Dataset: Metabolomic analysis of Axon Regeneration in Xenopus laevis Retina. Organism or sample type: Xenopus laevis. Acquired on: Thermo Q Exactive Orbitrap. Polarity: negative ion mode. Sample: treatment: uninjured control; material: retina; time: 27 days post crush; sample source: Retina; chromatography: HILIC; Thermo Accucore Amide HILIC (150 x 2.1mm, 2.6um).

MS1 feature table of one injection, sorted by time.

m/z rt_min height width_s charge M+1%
92.927 1.74 3.4e3 6 - -
94.924 1.74 3.3e3 7 - -
222.830 1.74 3.2e3 7 - -
224.795 1.74 3.2e3 8 - -
124.954 1.74 3.1e3 9 - -
168.875 1.74 3.0e3 8 - -
75.007 1.74 2.9e3 5 - -
240.855 1.74 2.7e3 8 - -
102.901 1.74 2.7e3 9 - -
309.067 1.74 2.5e3 10 - -
419.084 1.74 2.5e3 4 - -
116.927 1.74 2.3e3 8 - -
436.072 1.74 2.3e3 13 - -
107.993 1.76 2.9e4 10 - -
294.982 1.76 1.4e4 62 - -
209.833 1.76 1.4e4 10 - -
196.946 1.76 1.3e4 5 - -
188.933 1.76 9.0e3 7 - -
181.860 1.76 6.0e3 7 - -
89.023 1.76 3.3e3 9 - -
88.003 1.76 2.9e3 9 - -
247.890 1.76 2.6e3 9 - -
189.858 1.77 5.6e4 5 - -
248.960 1.77 4.8e4 6 - -
128.959 1.77 4.4e4 4 - -
142.896 1.77 3.8e4 4 - -
172.867 1.77 2.7e4 3 - -
178.815 1.77 2.3e4 9 - -
167.836 1.77 2.3e4 66 - -
129.975 1.77 2.1e4 7 - -
316.948 1.77 1.9e4 6 - -
255.822 1.77 1.5e4 7 - -
422.230 1.77 1.4e4 8 - -
384.936 1.77 1.1e4 6 - -
191.855 1.77 1.1e4 9 - -
332.922 1.77 9.7e3 8 - -
325.184 1.77 9.2e3 7 - -
134.868 1.77 8.0e3 5 - -
311.169 1.77 7.9e3 9 - -
170.943 1.77 6.7e3 8 - -
232.764 1.77 6.3e3 9 - -
171.870 1.77 5.7e3 9 - -
326.830 1.77 5.7e3 7 - -
146.891 1.77 5.5e3 12 - -
145.941 1.77 5.4e3 8 - -
452.923 1.77 5.2e3 5 - -
214.833 1.77 5.0e3 7 - -
174.864 1.77 4.9e3 8 - -
339.200 1.77 4.8e3 10 - -
119.946 1.77 4.4e3 8 - -
181.899 1.77 4.3e3 10 - -
178.904 1.77 3.6e3 8 - -
138.906 1.77 3.4e3 8 - -
257.919 1.77 3.4e3 5 - -
520.910 1.77 2.8e3 9 - -
423.223 1.77 2.7e3 12 - -
173.094 1.77 2.6e3 27 - -
182.899 1.77 2.5e3 8 - -
273.827 1.77 2.5e3 16 - -
297.153 1.77 2.4e3 10 - -
159.869 1.79 3.9e4 4 - -
200.119 1.79 2.7e4 17 - -
172.083 1.79 1.4e4 7 - -
132.863 1.79 9.9e3 8 - -
156.056 1.79 8.6e3 6 - -
174.088 1.79 3.1e3 10 - -
423.207 1.79 2.8e3 13 - -
191.889 1.79 2.4e3 10 - -
162.865 1.84 3.5e3 19 - -
186.103 1.91 5.3e4 8 - -
137.008 1.91 3.9e4 4 - -
178.880 1.91 2.6e4 15 - -
200.119 1.91 2.6e4 5 - -
178.977 1.91 2.3e4 22 1 5
248.960 1.91 2.1e4 4 - -
146.938 1.91 1.7e4 4 - -
189.931 1.91 1.4e4 4 - -
129.975 1.91 1.0e4 4 - -
187.894 1.91 8.0e3 24 - -
316.948 1.91 7.7e3 4 - -
156.056 1.91 5.9e3 6 - -
214.880 1.91 5.8e3 4 - -
87.708 1.91 2.2e3 6 - -
168.989 1.93 3.6e4 51 - -
194.988 1.93 2.6e4 20 - -
169.833 1.93 1.7e4 148 - -
158.870 1.93 1.4e4 70 - -
179.862 1.93 1.1e4 52 - -
189.892 1.93 4.8e3 14 - -
237.795 1.93 3.9e3 26 - -
789.368 1.95 2.4e3 6 - -
118.991 1.95 2.4e3 16 - -
181.860 1.97 5.0e3 9 - -
180.972 1.98 5.3e4 4 - -
193.815 1.98 4.7e4 8 - -
125.899 1.98 4.6e4 12 - -
164.004 1.98 4.6e4 10 - -
158.846 1.98 4.5e4 4 - -
200.119 1.98 4.1e4 4 - -
128.958 1.98 3.9e4 4 - -
